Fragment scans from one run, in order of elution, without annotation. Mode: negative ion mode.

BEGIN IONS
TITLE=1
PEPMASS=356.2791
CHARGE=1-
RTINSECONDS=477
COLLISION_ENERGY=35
80.115 80
104.111 73
191.115 75
223.161 88
339.073 75
356.279 999
END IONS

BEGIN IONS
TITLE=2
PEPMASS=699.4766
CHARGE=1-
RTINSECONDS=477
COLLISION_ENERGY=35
104.961 22
112.986 548
200.843 25
220.010 22
281.249 978
299.260 161
307.147 25
321.241 33
384.736 21
494.424 22
563.506 214
588.803 25
631.495 999
643.042 26
END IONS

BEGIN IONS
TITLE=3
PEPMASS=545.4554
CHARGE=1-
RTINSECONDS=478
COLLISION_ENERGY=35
100.128 50
109.934 54
247.011 56
372.338 53
487.415 175
499.309 135
518.181 51
545.456 999
END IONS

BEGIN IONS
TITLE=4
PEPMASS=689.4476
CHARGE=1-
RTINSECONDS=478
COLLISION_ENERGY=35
102.956 527
113.054 125
281.247 336
316.666 152
373.874 141
436.192 157
463.286 187
553.337 465
621.460 999
643.385 469
END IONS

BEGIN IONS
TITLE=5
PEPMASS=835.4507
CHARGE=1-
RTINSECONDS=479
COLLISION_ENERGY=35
94.978 89
104.915 107
112.985 417
134.888 105
169.988 129
178.907 151
206.924 133
281.247 456
631.488 528
699.559 999
767.409 201
789.606 450
END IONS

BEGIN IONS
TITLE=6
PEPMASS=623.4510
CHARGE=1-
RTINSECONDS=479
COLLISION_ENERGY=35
164.866 767
242.202 807
280.883 786
281.246 885
324.263 829
373.337 948
393.000 896
468.665 950
566.779 870
623.458 999
END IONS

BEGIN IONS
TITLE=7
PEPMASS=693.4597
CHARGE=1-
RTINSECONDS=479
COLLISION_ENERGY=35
160.976 39
190.965 30
281.247 38
288.975 31
289.800 30
328.819 26
381.194 76
383.209 268
411.204 169
507.196 27
629.520 129
647.458 35
647.531 127
693.459 999
END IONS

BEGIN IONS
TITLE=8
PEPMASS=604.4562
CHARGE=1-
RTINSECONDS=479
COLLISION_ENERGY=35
112.985 21
356.279 999
393.045 21
END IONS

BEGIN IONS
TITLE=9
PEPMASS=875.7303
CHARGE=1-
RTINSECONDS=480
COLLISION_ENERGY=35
136.912 45
211.132 59
247.863 62
268.726 61
281.247 669
293.210 104
299.257 108
311.221 227
563.501 86
593.477 482
645.893 66
662.269 81
815.658 79
875.730 999
END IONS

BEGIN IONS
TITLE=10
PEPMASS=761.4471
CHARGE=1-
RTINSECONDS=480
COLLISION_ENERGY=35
101.914 40
111.025 40
146.961 65
174.955 233
179.010 56
227.937 61
383.210 252
411.204 150
485.251 77
516.846 79
597.010 63
693.459 999
END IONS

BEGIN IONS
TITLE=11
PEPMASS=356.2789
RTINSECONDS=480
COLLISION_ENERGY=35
104.955 169
198.763 108
267.215 130
287.254 124
300.185 116
310.283 154
354.211 109
356.279 999
END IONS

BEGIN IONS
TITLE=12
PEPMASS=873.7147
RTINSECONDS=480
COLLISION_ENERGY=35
133.857 175
214.154 184
220.810 182
227.288 177
279.232 551
281.247 570
299.257 224
311.221 999
360.390 204
400.726 244
468.775 197
561.486 503
813.646 643
873.717 866
END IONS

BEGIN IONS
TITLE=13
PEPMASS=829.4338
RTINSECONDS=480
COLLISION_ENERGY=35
139.146 66
139.166 67
174.102 77
174.955 235
206.190 86
209.022 83
260.986 93
276.282 89
370.252 95
383.211 209
411.206 157
463.706 98
586.102 101
693.460 999
END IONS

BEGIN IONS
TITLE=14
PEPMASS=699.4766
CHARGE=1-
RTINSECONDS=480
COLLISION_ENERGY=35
100.934 97
112.986 657
115.101 108
133.025 101
220.171 110
250.059 110
281.249 988
299.259 118
441.171 99
551.485 115
563.504 285
576.789 115
631.494 999
688.121 121
END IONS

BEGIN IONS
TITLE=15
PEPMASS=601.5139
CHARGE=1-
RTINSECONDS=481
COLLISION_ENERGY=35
161.798 795
165.153 860
249.118 999
396.389 949
422.758 996
499.072 931
531.485 995
END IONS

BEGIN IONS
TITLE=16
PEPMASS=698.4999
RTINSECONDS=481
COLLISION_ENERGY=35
85.038 186
100.934 885
115.921 668
158.976 999
215.947 158
280.774 174
281.885 181
313.666 196
384.739 196
END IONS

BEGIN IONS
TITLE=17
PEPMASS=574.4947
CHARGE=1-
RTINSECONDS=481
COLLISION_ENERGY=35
85.072 776
103.068 742
127.148 810
153.133 866
216.050 771
391.042 973
569.862 999
END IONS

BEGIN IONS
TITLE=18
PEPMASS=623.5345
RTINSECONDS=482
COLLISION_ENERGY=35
84.009 870
98.091 462
159.818 428
195.001 407
201.928 537
230.009 446
386.794 564
538.519 999
591.797 394
END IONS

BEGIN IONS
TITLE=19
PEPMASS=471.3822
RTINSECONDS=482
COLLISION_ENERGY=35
84.962 61
139.006 165
234.753 70
278.270 62
471.382 999
END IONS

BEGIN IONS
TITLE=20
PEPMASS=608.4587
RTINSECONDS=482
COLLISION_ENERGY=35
94.880 102
104.980 139
199.874 119
214.209 106
280.194 107
296.681 99
306.279 211
430.138 117
562.519 999
END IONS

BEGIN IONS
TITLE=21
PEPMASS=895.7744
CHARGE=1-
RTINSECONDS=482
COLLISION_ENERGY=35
159.822 59
253.216 57
274.724 65
279.232 75
281.247 999
299.258 160
428.162 59
444.859 68
523.907 60
561.917 74
563.502 559
686.917 68
698.270 71
849.657 73
END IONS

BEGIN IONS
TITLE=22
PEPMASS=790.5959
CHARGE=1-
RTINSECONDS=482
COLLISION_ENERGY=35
104.862 158
104.891 165
130.875 218
147.011 230
149.870 241
150.044 233
235.741 238
255.231 355
281.247 341
513.164 305
572.456 249
623.510 276
730.582 942
744.397 999
END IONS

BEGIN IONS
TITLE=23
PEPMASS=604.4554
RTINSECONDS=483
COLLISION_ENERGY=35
153.824 124
177.968 152
196.880 134
356.279 999
408.467 127
END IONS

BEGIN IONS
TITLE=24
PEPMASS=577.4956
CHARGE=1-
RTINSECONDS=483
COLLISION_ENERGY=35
104.924 505
174.955 999
304.911 935
403.105 447
468.047 573
478.990 537
505.610 580
577.496 678
END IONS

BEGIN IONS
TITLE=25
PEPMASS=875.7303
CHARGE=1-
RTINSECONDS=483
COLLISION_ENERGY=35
171.102 130
185.117 46
204.979 54
238.051 46
258.254 56
281.247 721
293.210 119
299.258 172
311.221 393
361.778 50
552.597 47
563.501 66
593.476 467
875.731 999
END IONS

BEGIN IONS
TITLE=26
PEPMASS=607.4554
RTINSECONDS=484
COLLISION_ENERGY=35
77.008 939
129.144 919
184.979 884
254.034 999
264.110 816
408.037 964
424.768 866
470.026 860
END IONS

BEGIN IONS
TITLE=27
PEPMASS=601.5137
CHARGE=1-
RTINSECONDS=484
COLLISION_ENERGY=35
127.140 999
143.930 950
171.819 852
175.116 817
212.998 872
222.883 872
268.272 991
276.318 951
284.717 912
311.156 938
375.144 922
468.107 992
596.752 885
END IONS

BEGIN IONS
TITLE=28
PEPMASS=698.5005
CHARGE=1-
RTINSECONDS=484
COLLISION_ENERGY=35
100.934 833
104.935 31
108.067 23
115.921 576
116.928 35
158.976 999
269.045 24
304.247 25
371.744 25
582.154 22
591.706 28
END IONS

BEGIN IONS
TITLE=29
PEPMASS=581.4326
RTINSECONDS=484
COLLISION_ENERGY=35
100.954 575
102.128 635
104.920 593
182.117 620
535.517 999
END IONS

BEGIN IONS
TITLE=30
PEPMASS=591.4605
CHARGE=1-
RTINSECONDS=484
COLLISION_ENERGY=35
103.137 779
104.905 704
125.013 725
138.178 699
191.819 667
263.243 722
290.944 870
467.178 810
545.490 999
END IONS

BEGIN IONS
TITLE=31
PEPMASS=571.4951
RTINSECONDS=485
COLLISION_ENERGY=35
130.072 558
181.211 601
260.882 528
265.282 613
277.107 495
291.855 520
361.344 498
509.122 609
525.329 999
END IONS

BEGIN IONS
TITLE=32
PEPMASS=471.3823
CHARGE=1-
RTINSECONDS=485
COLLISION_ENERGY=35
109.912 102
133.157 121
139.006 230
174.952 116
345.975 107
357.807 114
421.400 125
446.303 130
471.383 999
END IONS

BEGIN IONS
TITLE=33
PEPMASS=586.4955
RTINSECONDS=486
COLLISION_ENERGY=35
98.913 64
127.843 56
139.006 98
194.135 64
261.887 69
281.267 144
282.270 81
492.504 94
540.353 98
540.525 999
END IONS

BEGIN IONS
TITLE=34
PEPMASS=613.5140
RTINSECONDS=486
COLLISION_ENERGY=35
85.691 96
85.811 84
105.562 94
122.205 78
173.408 999
201.695 88
257.343 88
280.903 89
563.547 95
END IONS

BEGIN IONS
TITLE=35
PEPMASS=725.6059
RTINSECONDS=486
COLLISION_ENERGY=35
117.935 652
122.910 659
157.855 810
216.903 890
217.917 668
308.194 904
523.290 700
725.610 999
END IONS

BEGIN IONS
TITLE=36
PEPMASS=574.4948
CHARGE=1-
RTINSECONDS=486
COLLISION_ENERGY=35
126.982 568
159.867 562
262.114 557
295.262 999
303.275 589
END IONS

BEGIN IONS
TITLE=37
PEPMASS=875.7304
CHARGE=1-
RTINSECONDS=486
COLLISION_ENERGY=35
104.846 35
112.985 40
150.975 41
171.102 79
187.890 54
238.107 53
263.790 52
281.247 648
293.211 115
296.230 54
299.257 179
311.221 345
593.476 649
875.729 999
END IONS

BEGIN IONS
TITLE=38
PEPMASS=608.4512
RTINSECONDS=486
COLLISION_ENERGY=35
78.993 567
202.128 552
207.816 516
235.939 517
393.086 599
395.467 600
400.051 575
463.959 599
505.102 600
562.518 999
568.886 613
END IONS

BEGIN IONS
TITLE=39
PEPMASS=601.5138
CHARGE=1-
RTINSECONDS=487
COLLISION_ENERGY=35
82.084 785
104.954 744
110.145 715
118.106 845
138.908 728
197.852 789
262.200 999
555.510 861
END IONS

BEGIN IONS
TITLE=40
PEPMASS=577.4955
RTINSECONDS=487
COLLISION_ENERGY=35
79.908 225
102.003 230
102.093 305
142.170 256
174.955 809
244.230 305
277.812 281
304.912 999
319.968 236
362.964 271
430.993 267
END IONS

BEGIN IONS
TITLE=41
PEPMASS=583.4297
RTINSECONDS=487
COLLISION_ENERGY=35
87.099 88
105.022 73
146.960 105
166.002 78
174.955 999
219.157 79
242.942 550
263.021 84
310.929 294
315.061 134
347.310 87
348.819 97
378.916 136
END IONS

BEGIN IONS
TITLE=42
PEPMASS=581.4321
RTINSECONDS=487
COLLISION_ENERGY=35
92.962 874
104.954 882
104.959 999
137.009 758
260.969 763
434.497 776
457.313 835
500.803 811
574.974 839
END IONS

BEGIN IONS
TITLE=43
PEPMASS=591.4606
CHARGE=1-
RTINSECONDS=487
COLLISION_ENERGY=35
80.868 951
159.990 907
194.086 999
272.062 851
324.380 892
END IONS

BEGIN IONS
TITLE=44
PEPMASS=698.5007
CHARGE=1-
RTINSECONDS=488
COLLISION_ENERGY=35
100.934 829
104.941 88
115.921 537
158.976 999
211.917 92
293.171 87
656.277 99
END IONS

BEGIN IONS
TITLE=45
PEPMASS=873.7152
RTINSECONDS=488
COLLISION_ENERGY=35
108.979 124
112.985 440
265.735 196
279.231 318
281.247 999
311.221 853
382.410 217
544.141 237
561.482 253
643.506 213
672.318 222
813.648 550
831.179 231
873.719 647
END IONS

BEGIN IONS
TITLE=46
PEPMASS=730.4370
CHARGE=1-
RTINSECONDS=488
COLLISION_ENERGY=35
91.026 56
117.847 55
199.123 59
376.241 72
446.544 64
462.288 543
463.290 787
552.338 225
553.341 584
579.418 60
594.384 169
595.388 804
685.438 999
END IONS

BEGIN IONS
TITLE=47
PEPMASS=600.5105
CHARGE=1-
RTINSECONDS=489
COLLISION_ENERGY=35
77.980 472
88.960 414
93.043 418
99.971 519
112.921 434
132.149 493
199.003 414
436.315 422
441.800 479
464.274 999
508.326 808
537.085 572
554.369 816
563.816 493
END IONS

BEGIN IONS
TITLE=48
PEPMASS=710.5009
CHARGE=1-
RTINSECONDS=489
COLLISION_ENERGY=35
89.091 140
100.934 999
112.986 166
115.921 669
135.091 157
158.976 971
276.089 150
411.086 159
413.182 149
427.206 151
462.925 176
529.279 144
632.054 176
END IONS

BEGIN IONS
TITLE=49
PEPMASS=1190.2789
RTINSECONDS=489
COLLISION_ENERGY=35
112.998 485
208.820 728
228.261 761
257.045 824
322.217 896
589.624 870
705.567 898
798.947 999
END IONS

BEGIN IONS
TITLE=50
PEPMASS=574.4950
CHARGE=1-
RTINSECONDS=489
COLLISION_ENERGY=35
90.097 866
199.782 771
260.064 868
321.114 999
323.865 781
338.310 736
END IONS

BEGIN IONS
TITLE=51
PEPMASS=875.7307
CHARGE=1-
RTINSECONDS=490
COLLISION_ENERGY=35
171.101 85
195.789 33
211.133 72
228.131 33
281.247 804
293.210 167
299.257 201
311.221 505
362.415 33
484.429 37
563.502 150
593.476 543
611.483 65
875.730 999
END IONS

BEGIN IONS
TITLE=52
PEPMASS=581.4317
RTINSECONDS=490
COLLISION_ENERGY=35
108.034 866
154.966 999
172.092 812
194.217 795
205.998 893
226.787 914
358.105 829
557.384 896
END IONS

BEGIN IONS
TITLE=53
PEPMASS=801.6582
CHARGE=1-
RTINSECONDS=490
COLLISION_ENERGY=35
173.015 138
191.154 143
214.260 139
225.185 257
253.216 772
281.247 441
293.210 245
311.221 359
370.343 135
437.000 141
547.435 276
652.654 171
771.295 151
801.659 999
END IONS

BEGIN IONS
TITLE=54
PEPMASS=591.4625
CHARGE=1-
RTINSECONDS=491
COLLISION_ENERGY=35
104.922 999
179.144 986
191.092 867
257.022 841
336.258 940
416.258 924
END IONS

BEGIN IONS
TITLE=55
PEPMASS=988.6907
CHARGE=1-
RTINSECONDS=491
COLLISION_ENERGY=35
104.937 50
141.969 49
153.120 58
153.998 64
170.847 61
392.227 72
583.076 67
942.684 999
942.784 108
END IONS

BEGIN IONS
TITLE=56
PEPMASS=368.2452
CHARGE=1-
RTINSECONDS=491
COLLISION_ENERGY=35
64.966 194
104.939 243
193.824 230
199.045 270
224.076 471
243.744 207
254.051 231
296.097 550
324.091 999
END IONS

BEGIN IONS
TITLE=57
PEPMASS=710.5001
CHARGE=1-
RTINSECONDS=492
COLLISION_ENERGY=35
95.039 49
100.934 762
104.867 63
115.921 627
116.929 53
123.106 51
158.976 999
269.978 54
531.522 51
633.525 67
678.300 53
END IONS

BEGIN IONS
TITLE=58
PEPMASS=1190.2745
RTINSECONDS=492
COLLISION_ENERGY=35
124.130 571
195.158 769
208.017 671
267.018 898
343.313 704
612.312 771
710.883 824
902.220 999
END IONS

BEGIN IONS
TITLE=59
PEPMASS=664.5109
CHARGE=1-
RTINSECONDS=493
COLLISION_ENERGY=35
112.985 999
171.064 93
229.738 76
248.037 82
400.273 89
565.953 87
627.188 78
642.423 90
END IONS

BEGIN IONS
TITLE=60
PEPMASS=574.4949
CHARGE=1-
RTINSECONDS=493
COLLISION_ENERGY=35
179.071 327
340.308 329
352.661 381
391.103 310
453.274 347
479.393 327
569.191 329
574.494 999
END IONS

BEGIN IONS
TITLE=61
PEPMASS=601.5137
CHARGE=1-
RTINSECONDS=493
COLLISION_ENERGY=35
81.022 778
331.771 872
383.663 945
431.179 911
450.173 964
539.749 911
558.129 999
562.937 934
END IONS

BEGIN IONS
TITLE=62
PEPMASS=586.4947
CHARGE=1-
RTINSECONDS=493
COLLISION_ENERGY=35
104.966 96
131.867 77
139.006 108
164.126 84
177.804 82
230.135 79
264.176 91
471.470 85
480.295 141
540.351 151
540.525 999
586.495 360
END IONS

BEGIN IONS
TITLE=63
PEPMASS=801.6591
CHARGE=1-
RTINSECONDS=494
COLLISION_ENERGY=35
88.862 102
92.060 117
97.998 137
102.125 134
104.917 137
115.894 169
299.834 227
457.889 282
477.852 272
590.794 283
666.026 261
743.604 999
END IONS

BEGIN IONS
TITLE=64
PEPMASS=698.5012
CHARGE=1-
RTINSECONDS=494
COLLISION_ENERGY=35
100.934 999
111.979 66
115.921 409
158.953 78
158.976 991
200.807 72
281.063 77
447.175 76
470.490 80
610.184 86
661.028 78
END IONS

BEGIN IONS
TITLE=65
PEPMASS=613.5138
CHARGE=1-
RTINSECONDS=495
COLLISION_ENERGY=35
90.955 844
95.071 896
112.985 999
307.182 936
347.146 991
400.919 917
405.873 853
420.994 888
469.019 912
END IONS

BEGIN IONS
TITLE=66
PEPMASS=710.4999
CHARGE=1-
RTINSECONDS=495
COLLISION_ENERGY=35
100.934 544
112.986 273
115.921 545
137.117 167
158.976 999
161.048 162
322.919 197
334.158 167
377.043 173
391.872 163
589.826 187
END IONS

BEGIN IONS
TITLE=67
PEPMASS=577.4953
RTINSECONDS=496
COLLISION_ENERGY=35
111.969 299
164.140 337
174.955 646
177.060 286
243.934 304
281.248 292
304.913 999
313.272 312
447.237 253
END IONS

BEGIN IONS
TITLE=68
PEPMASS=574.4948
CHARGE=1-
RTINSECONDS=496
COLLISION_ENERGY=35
81.063 438
99.064 438
136.935 452
148.977 449
169.920 487
309.250 467
574.493 999
END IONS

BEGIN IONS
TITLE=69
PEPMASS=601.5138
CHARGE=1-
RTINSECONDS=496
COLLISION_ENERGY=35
138.836 982
143.974 951
251.000 944
270.023 999
396.130 963
END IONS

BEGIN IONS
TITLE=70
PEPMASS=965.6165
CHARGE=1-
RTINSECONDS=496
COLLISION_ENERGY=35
104.899 236
112.985 999
129.118 306
160.876 321
368.359 456
478.275 440
769.621 726
804.079 445
824.044 446
END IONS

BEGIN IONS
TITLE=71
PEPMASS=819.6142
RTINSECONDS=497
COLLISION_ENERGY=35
90.973 82
104.848 87
116.981 82
168.042 149
169.192 103
193.154 138
233.045 115
294.282 126
351.741 125
356.418 115
426.469 120
539.129 118
641.705 138
769.620 999
END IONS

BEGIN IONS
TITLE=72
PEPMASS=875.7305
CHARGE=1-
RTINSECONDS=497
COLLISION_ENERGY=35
112.985 123
135.167 72
137.943 76
267.312 72
281.247 678
287.739 80
293.210 141
299.256 118
311.221 490
462.186 76
593.476 462
794.532 81
859.878 87
875.730 999
END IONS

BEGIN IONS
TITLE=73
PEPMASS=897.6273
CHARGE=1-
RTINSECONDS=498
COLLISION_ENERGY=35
112.985 739
202.145 630
224.743 801
274.254 645
275.009 714
326.753 781
355.341 641
416.263 685
458.391 754
583.203 725
608.527 999
622.065 763
630.661 776
706.953 806
END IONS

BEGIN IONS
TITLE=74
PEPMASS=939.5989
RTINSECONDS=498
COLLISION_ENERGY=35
112.985 999
126.080 210
133.879 237
137.999 270
172.189 340
180.972 349
269.180 302
284.926 301
308.967 302
409.442 338
419.379 370
425.924 374
743.604 890
761.421 738
END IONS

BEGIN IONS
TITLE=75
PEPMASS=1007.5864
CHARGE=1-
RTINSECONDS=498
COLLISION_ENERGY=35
104.954 289
107.865 204
112.985 999
146.943 268
147.853 284
269.235 346
END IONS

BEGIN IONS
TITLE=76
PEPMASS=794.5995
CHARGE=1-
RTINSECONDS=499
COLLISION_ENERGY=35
104.896 95
106.103 86
131.841 94
131.846 147
141.844 105
168.042 193
189.198 96
196.114 114
286.043 146
475.388 132
506.326 150
631.436 141
684.258 132
744.608 999
END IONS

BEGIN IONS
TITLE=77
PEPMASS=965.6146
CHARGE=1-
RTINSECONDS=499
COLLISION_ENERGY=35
112.985 999
139.937 336
143.992 339
161.807 389
221.100 360
257.916 452
300.784 416
328.822 423
629.709 595
END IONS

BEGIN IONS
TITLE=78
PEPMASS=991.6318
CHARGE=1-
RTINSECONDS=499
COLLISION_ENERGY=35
104.848 345
112.985 997
161.123 473
287.978 562
301.868 514
486.417 547
501.037 611
667.955 657
757.020 637
795.640 689
866.359 607
945.694 999
END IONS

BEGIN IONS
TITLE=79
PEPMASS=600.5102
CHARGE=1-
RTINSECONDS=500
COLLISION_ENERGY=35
89.922 485
131.943 444
260.289 488
261.116 514
464.276 827
480.297 999
554.366 593
END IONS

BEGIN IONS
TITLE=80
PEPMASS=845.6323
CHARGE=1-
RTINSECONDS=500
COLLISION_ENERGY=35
131.140 104
168.042 143
211.101 140
226.181 134
294.844 156
309.912 155
365.942 147
375.361 192
428.412 157
457.752 153
551.364 150
694.787 147
796.639 999
END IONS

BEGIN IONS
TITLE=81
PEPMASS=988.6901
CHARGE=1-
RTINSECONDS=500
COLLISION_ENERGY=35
100.859 39
104.877 41
159.128 60
174.059 60
291.273 77
377.182 75
423.507 74
446.780 66
570.550 86
942.685 999
942.781 173
END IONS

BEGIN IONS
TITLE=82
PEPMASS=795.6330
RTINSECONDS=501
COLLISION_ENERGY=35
127.902 124
128.832 104
168.042 369
177.924 128
186.781 138
229.021 154
318.391 162
353.314 157
429.342 166
433.494 158
446.073 190
743.605 999
745.608 554
747.135 197
END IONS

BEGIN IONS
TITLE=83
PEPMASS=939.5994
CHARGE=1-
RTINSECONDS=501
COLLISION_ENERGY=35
96.901 107
109.965 95
112.985 999
114.937 114
120.160 129
149.946 129
162.208 151
180.972 251
249.161 152
275.111 155
301.673 170
480.250 171
743.604 617
761.419 427
END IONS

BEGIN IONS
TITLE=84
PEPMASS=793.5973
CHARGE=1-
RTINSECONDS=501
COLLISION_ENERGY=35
106.933 26
116.118 30
132.074 31
137.896 37
168.042 156
198.890 44
224.932 41
324.718 45
428.138 53
743.604 999
755.923 50
759.210 49
774.419 48
END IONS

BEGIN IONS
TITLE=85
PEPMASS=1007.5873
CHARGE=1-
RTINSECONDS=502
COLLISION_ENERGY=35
104.915 167
104.919 233
112.985 999
120.865 241
133.863 216
141.874 319
248.960 493
256.062 267
273.300 285
292.823 281
344.806 314
570.165 322
642.876 337
712.451 301
END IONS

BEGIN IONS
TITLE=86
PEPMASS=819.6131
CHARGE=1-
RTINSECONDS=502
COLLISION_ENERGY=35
99.986 152
127.171 164
152.055 147
207.254 183
403.183 201
486.448 210
497.509 209
577.820 197
598.242 222
619.154 212
714.312 203
730.324 197
769.620 999
END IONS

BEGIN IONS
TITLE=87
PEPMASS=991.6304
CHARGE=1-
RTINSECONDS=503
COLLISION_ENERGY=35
108.912 96
112.985 999
137.014 102
155.078 119
195.886 145
206.941 144
228.059 131
250.066 125
268.955 138
279.816 136
406.410 172
575.211 150
580.445 164
795.636 853
END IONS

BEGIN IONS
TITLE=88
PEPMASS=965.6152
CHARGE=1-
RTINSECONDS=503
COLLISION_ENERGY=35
112.985 999
118.965 261
131.042 243
168.176 260
267.100 323
517.560 355
639.475 360
769.622 776
839.769 348
END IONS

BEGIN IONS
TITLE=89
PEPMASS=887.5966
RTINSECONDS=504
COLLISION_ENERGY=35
100.933 764
102.956 919
104.880 621
107.943 565
124.875 698
155.199 750
156.808 703
162.208 751
170.988 735
205.001 724
405.139 999
444.481 894
565.718 985
860.264 998
END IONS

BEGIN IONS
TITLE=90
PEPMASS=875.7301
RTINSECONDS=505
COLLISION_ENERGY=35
94.022 62
98.085 78
102.897 68
112.985 130
151.993 106
261.108 115
266.979 118
281.247 999
311.221 939
392.813 138
563.502 299
875.730 907
END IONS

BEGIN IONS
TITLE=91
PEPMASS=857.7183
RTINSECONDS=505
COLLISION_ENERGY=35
168.042 106
169.045 22
279.232 31
281.247 31
295.226 21
795.636 28
796.638 88
797.641 999
857.720 98
END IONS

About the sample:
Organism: Homo sapiens
MS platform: Obitrap ID-X Tribrid
Study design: Human tibial bone from four body donors was sampled fresh and again after skeletonisation outdoors at several post-mortem intervals. Metabolomics and lipidomics were run to find markers that separate fresh from decomposed bone and estimate the post-mortem interval.
This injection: time: 872 days post-mortem; material: tibial bone; method: HILIC, negative ESI, metabolomics; decomposition stage: Skeletonised; clinical group: deceased body donor
Study: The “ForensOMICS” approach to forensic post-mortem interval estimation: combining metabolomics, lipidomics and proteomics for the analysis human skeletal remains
